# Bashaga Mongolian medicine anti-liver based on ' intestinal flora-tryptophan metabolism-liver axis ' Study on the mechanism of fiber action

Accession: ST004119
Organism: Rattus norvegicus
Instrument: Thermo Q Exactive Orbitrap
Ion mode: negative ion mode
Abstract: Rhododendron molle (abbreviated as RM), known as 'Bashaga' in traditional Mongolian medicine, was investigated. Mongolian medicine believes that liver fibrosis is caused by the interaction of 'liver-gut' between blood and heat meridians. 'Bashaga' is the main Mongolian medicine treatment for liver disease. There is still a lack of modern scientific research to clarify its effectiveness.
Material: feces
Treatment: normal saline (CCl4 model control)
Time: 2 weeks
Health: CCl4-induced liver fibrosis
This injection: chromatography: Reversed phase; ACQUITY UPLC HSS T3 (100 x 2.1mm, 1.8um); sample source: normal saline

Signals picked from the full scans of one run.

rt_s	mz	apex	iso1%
514	421.2960	1.8e5	-
514	439.2466	1.8e5	16
514	634.1865	1.8e5	-
514	596.2125	1.6e5	28
514	504.2184	8.6e4	-
514	497.2913	7.8e4	-
514	353.2156	7.4e4	-
514	623.4522	5.8e4	-
514	120.8955	5.2e4	-
514	347.2589	5.1e4	-
514	429.3011	3.5e4	-
514	749.4593	3.1e4	-
514	760.5181	3.0e4	-
514	481.3539	1.8e4	-
517	545.3328	1.3e5	-
517	459.3120	1.2e5	-
517	463.3432	6.0e4	-
517	551.3431	4.3e4	-
517	623.2317	2.9e4	-
517	328.9038	2.4e4	-
517	379.2314	2.2e4	-
519	295.2278	1.5e5	-
519	459.3480	1.2e5	-
519	601.4110	1.2e5	-
519	354.1888	8.5e4	-
519	568.3609	6.7e4	-
519	557.3147	6.6e4	-
519	275.9059	5.4e4	-
519	543.3694	5.2e4	-
519	290.8537	5.2e4	-
519	776.5133	4.8e4	-
519	509.3845	4.2e4	-
519	331.2312	3.4e4	-
519	261.8509	3.1e4	-
519	185.9254	3.0e4	-
519	503.3388	2.6e4	-
521	250.1447	2.6e5	-
521	207.8361	1.8e5	-
521	215.8679	1.3e5	-
521	479.3380	1.2e5	-
